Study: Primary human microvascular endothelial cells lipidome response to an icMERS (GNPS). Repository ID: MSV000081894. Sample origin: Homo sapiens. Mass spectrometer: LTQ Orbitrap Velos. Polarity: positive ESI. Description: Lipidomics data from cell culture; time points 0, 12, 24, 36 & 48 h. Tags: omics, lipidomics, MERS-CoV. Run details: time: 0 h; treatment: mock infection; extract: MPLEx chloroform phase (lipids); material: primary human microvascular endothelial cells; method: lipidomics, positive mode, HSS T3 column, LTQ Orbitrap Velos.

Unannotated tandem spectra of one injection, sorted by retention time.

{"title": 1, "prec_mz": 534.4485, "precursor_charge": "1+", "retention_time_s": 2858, "peak_mz": [516.494,328.377,517.482,479.314,476.494,478.136,447.489,489.385,300.244,366.376], "intensity": [100,21,19,15,6,6,5,5,4,4]}

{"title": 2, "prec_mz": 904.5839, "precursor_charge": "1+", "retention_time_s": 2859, "peak_mz": [887.701,886.964,551.457,227.280,720.023,850.070,480.802,287.058,605.665,884.524,874.626,553.445,794.646,817.597,564.669,660.544,876.810,889.163,634.566,878.228,309.333,526.502,644.455,827.766,869.704,284.246,893.427,565.612], "intensity": [100,86,60,40,32,30,30,27,22,21,21,20,20,19,18,17,17,16,15,15,15,15,15,15,15,14,13,13]}

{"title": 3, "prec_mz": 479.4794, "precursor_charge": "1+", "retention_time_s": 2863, "peak_mz": [462.393,461.482,151.145,193.204,443.485,123.071,125.105,109.083,165.207,111.095,137.093,139.175,423.319,140.164,179.142,434.391,191.173,433.473,207.266,435.483,460.493,277.329,97.104,317.391,235.226,219.209,359.430,127.171], "intensity": [100,91,42,37,36,31,30,25,23,22,21,18,15,15,15,11,11,10,10,8,6,5,5,5,5,4,4,4]}

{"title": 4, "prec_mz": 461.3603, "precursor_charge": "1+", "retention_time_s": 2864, "peak_mz": [141.154,289.135,303.101,307.177,321.221,155.132,99.117,85.105,149.080,209.076,191.077,443.513,167.003,121.065], "intensity": [100,79,77,64,59,54,52,46,10,9,6,6,5,4]}

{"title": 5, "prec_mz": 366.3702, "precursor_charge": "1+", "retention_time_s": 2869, "peak_mz": [366.375,331.335,349.346,97.101,111.116,95.085,135.116,114.091,149.132,109.101,128.107,121.101,163.148,123.116,142.122,100.075,111.080,156.138,177.163,125.096,184.169,170.153,153.127,139.111,125.132,240.231,198.185,191.179], "intensity": [100,32,28,23,16,15,15,14,14,14,12,11,10,9,9,9,7,7,7,7,6,6,6,6,6,5,5,5]}

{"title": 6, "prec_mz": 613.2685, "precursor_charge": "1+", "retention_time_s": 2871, "peak_mz": [596.208,239.237,340.018,595.006], "intensity": [100,34,17,6]}

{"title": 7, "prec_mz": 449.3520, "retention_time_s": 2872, "peak_mz": [291.140,290.164,141.111,142.135,431.395,289.079,85.102,309.208,99.085,308.204,143.127,86.108,391.400,149.090,307.233,150.106,151.132,413.385,165.213], "intensity": [100,99,88,73,60,37,35,30,24,23,21,15,13,9,6,6,6,5,4]}

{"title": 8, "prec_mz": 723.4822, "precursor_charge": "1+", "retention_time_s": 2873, "peak_mz": [540.473,184.073,664.465,185.077,146.981,186.077], "intensity": [100,57,32,12,10,5]}

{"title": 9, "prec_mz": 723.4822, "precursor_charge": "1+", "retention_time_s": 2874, "peak_mz": [664.525,706.695,184.035,705.782,665.501], "intensity": [100,11,6,5,5]}

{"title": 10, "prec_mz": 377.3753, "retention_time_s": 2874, "peak_mz": [377.379,123.116,109.101,167.143,125.096,137.132,149.132,95.085,97.101,121.101,191.179,111.116,97.064,359.367,151.148,135.117,107.085,139.111,125.132,177.163,163.148,165.164,181.158,293.185,302.186,111.081,205.194,294.189], "intensity": [100,37,28,21,19,17,17,17,16,16,16,15,12,10,10,9,8,8,7,7,7,6,6,4,4,4,4,3]}

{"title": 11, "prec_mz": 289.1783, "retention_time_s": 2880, "peak_mz": [271.310,106.127,233.237,272.210,163.208,229.281,107.111,247.199,114.103,121.101,95.105,209.168,215.266,231.206,205.197,203.192,135.119,255.152,165.179,273.206,171.221,225.083,261.327,183.066,185.133,151.079,182.100,101.095], "intensity": [100,78,53,53,46,46,44,30,30,28,28,24,21,20,20,19,18,16,14,14,10,10,10,8,7,7,6,5]}

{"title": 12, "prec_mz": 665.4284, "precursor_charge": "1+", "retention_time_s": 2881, "peak_mz": [647.421,535.295,591.358,479.232,497.239,184.073,439.203,423.170,553.303,495.263,149.060,441.175,496.274,207.137,665.427,347.257,497.295], "intensity": [100,65,65,46,39,15,14,11,11,10,9,9,8,8,7,5,5]}

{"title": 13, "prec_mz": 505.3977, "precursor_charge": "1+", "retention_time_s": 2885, "peak_mz": [487.483,449.269,496.466,392.480,459.466,433.442], "intensity": [100,9,7,5,5,4]}

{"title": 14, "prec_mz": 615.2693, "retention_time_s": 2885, "peak_mz": [598.301,239.298,597.608,342.117,241.300,340.000,596.466], "intensity": [100,35,25,14,9,8,5]}

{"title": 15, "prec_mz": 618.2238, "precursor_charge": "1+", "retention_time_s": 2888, "peak_mz": [600.579,599.587,573.520,601.486,562.467,582.773,572.670,561.572,506.507,341.347,560.720,265.226,559.639,319.253,581.695,583.602,520.880,473.444,321.340,279.320,575.750,492.495,488.340,609.757,585.623,342.354,533.598,448.547], "intensity": [100,91,22,17,17,14,14,13,11,11,10,9,8,7,7,6,6,6,6,6,5,5,5,5,5,5,5,5]}

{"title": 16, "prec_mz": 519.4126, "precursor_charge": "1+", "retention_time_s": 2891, "peak_mz": [501.495,463.273,483.445,151.168,502.415,461.506,419.240,473.416], "intensity": [100,39,10,7,7,5,5,4]}

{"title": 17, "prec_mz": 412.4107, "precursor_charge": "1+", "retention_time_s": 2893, "peak_mz": [394.413,377.412,395.407,123.118,366.423,301.239,342.375], "intensity": [100,89,65,9,9,6,5]}

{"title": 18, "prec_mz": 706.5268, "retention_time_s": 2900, "peak_mz": [184.073,185.076,186.077], "intensity": [100,25,11]}

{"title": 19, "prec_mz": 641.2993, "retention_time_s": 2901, "peak_mz": [585.405,529.342,340.006], "intensity": [100,38,5]}

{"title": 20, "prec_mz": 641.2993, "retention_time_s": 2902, "peak_mz": [585.421,623.624,624.339,529.405,267.280,622.937], "intensity": [100,16,14,8,6,6]}

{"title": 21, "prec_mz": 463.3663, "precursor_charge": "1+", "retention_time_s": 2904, "peak_mz": [445.375,291.240,141.130,290.175,305.167,304.219,142.174,99.054,85.063,155.121,156.177,289.095,446.189,309.164,407.400,308.137,323.256,303.182,123.110,427.394,143.124,351.258,322.214,376.265,405.372,165.107,389.326,109.119], "intensity": [100,43,40,39,38,35,31,25,22,21,21,18,18,17,16,15,15,13,12,11,8,7,7,7,6,6,6,5]}

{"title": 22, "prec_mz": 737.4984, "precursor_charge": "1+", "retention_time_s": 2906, "peak_mz": [255.231,227.200,256.235,228.203,184.073,199.169,283.263,185.077,309.277,596.473], "intensity": [100,99,43,34,30,7,6,5,5,5]}

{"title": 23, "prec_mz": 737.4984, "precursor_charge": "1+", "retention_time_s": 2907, "peak_mz": [255.231,227.197,256.229,228.227,596.660,552.492,283.328,184.078,720.646,719.659,661.617], "intensity": [100,75,27,18,17,16,10,9,6,6,4]}

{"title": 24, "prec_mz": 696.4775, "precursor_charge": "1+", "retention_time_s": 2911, "peak_mz": [528.257,584.319,536.300,592.362,567.322,527.253,184.073,511.257,648.422,480.236,510.246,537.310,640.386,623.387,583.317,481.248,535.298,309.280,495.261,186.077,460.260,283.262,496.261,419.234,459.269,420.238,472.199,591.361], "intensity": [100,60,52,46,35,32,26,23,18,16,14,13,13,12,12,12,12,12,11,11,10,9,9,8,8,8,8,7]}

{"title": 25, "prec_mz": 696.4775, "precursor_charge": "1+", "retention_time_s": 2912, "peak_mz": [679.401,648.433,640.403], "intensity": [100,27,18]}

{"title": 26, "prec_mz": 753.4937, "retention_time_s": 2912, "peak_mz": [146.981,184.073,570.456,694.449,569.453,548.474,547.470,693.440,309.279,185.077,647.414,325.806,227.202,105.936,649.541,298.277,317.032,490.380,656.043,384.741,347.901,276.237,705.878,166.794], "intensity": [100,98,93,59,43,38,19,15,9,8,6,5,5,5,5,5,5,4,4,4,4,4,4,4]}

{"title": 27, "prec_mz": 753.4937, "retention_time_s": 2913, "peak_mz": [694.538,693.523,570.631,736.539,569.568,184.150,735.757], "intensity": [100,53,16,12,7,6,4]}

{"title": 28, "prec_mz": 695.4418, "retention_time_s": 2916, "peak_mz": [583.316,184.073,527.253,639.378,591.357,185.076,647.421,186.077,535.295,695.442,509.245,536.303,363.173,592.367,474.287,565.308,459.263,495.262,419.232], "intensity": [100,95,62,51,40,36,30,28,14,13,7,6,5,5,5,5,5,5,4]}

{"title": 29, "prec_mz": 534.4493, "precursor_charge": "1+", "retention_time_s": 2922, "peak_mz": [516.473,479.319,517.433,328.405,526.108,476.478,518.514,423.236,347.242,498.517,293.331,308.878,471.574,447.396,348.243,478.343,504.540,152.114], "intensity": [100,79,37,37,14,12,8,8,8,8,7,6,6,6,6,5,4,4]}

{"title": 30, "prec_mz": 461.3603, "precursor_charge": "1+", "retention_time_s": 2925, "peak_mz": [289.043,141.100,303.091,155.123,99.070,85.066,307.155,321.157,113.065,149.054,83.091,443.449], "intensity": [100,82,77,65,45,39,33,26,8,8,6,4]}

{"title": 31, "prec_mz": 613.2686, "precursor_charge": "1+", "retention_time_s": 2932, "peak_mz": [596.296,239.266,595.589,340.015], "intensity": [100,41,22,16]}

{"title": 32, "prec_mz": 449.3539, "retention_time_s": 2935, "peak_mz": [291.176,290.139,141.138,431.421,142.164,289.070,85.116,99.120,309.199,308.181,391.376,143.125,100.114,149.059,151.129,123.078,413.435,307.238,150.109,393.388,165.176,407.416], "intensity": [100,99,96,86,60,38,32,28,28,23,20,16,13,11,9,9,7,7,6,6,6,4]}

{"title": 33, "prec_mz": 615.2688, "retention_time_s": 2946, "peak_mz": [598.184,239.238,342.092,240.208,241.250,596.814,341.020], "intensity": [100,29,13,7,7,6,4]}

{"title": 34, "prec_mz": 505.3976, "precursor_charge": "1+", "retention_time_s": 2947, "peak_mz": [487.456,449.333,448.277,445.542,459.831,379.380,488.528,469.487,447.227,496.828,431.479,407.440,347.317,235.168,477.487], "intensity": [100,66,18,15,12,12,11,10,8,7,6,6,5,4,4]}

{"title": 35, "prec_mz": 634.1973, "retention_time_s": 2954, "peak_mz": [227.200,184.073,133.085,109.101,522.285,578.349,139.954,231.063,291.232,121.106,424.032,413.164,213.879,211.126,137.945], "intensity": [100,38,32,25,24,23,19,17,17,16,16,15,15,13,13]}

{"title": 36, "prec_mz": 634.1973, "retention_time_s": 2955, "peak_mz": [617.468,616.638,578.362,377.265,227.210,615.712,521.447,573.505,522.514,574.717,283.330,618.077,184.193,304.153,576.554,505.531,588.711,466.421,349.264,599.568], "intensity": [100,54,34,34,27,23,10,8,8,8,6,5,5,5,5,4,4,4,4,4]}

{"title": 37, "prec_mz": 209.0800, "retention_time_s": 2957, "peak_mz": [149.057,190.999,167.039,139.059], "intensity": [100,96,54,8]}

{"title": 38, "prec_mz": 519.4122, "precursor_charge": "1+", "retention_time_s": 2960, "peak_mz": [501.471,463.293,483.545,473.459,151.105,502.467,461.487,238.247,432.449], "intensity": [100,13,8,7,7,7,5,5,4]}

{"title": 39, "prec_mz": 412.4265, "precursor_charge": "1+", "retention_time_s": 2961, "peak_mz": [394.445,395.407,377.407,301.030], "intensity": [100,26,13,11]}

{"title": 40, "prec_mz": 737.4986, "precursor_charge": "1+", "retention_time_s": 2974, "peak_mz": [552.666,482.458,483.483,678.674,596.667,184.120,311.367,679.616,719.495,720.507,551.586,639.604,661.864,171.182,309.310,681.539,692.723,691.847,677.550,607.187,722.222,540.672,465.493,604.739,578.637,641.677,597.665], "intensity": [100,50,50,45,30,27,27,21,20,19,14,13,13,10,8,8,7,7,6,6,6,6,6,5,5,5,4]}

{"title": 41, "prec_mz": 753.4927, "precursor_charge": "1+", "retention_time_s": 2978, "peak_mz": [184.073,146.981,570.456,569.453,548.474,547.470,694.452,649.425,185.076,693.442], "intensity": [100,56,42,28,17,10,10,9,8,6]}

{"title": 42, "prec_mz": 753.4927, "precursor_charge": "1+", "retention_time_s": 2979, "peak_mz": [694.583,693.527,570.514,184.049,707.575,569.534,735.705,695.504,736.522,612.619], "intensity": [100,79,21,16,14,13,8,7,7,4]}

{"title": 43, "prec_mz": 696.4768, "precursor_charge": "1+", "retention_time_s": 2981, "peak_mz": [679.479,640.469,648.536,639.465], "intensity": [100,36,29,5]}

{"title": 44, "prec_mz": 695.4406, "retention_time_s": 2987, "peak_mz": [639.475,647.505,583.356,475.313,419.262,677.487,621.450], "intensity": [100,65,11,9,7,7,4]}

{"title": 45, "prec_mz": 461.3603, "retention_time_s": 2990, "peak_mz": [289.207,303.113,141.084,155.127,99.079,85.086,307.150,321.140,148.997,443.511], "intensity": [100,92,79,63,37,37,32,25,11,6]}

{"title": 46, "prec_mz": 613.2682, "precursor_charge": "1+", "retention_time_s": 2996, "peak_mz": [596.089,239.267,594.619,340.014,596.772], "intensity": [100,24,14,14,4]}

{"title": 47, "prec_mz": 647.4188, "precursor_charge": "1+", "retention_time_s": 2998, "peak_mz": [591.415,535.316,479.272,629.700], "intensity": [100,22,14,6]}

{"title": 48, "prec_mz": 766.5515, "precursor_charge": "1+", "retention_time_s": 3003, "peak_mz": [625.520,679.530,749.517,748.614,581.634,184.029,375.300,720.617,647.476,580.678,707.535,668.554,579.565,413.325,708.592], "intensity": [100,99,57,29,19,14,9,9,8,8,7,7,6,6,4]}

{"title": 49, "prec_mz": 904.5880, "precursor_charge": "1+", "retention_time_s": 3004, "peak_mz": [887.742,886.708,865.375,823.673,605.803,719.815,846.576,781.425,869.798,227.142,734.709,457.469,702.643,226.145,597.390,307.363,355.427,869.026,872.775,553.453,629.941,607.376,501.874,768.311,811.719,370.342,547.676,690.456], "intensity": [100,82,34,32,30,30,29,28,26,24,21,21,20,20,20,19,19,18,18,18,18,18,18,17,17,16,16,16]}

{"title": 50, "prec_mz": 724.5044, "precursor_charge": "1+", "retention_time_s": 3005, "peak_mz": [567.322,623.384,511.259,605.373,495.264,679.446,551.327,661.436,549.311,439.202,607.390], "intensity": [100,64,56,20,19,17,15,14,10,6,4]}

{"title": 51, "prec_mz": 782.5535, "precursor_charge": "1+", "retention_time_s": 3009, "peak_mz": [184.031,185.023,641.618,186.109,695.455,764.571], "intensity": [100,24,11,7,7,4]}
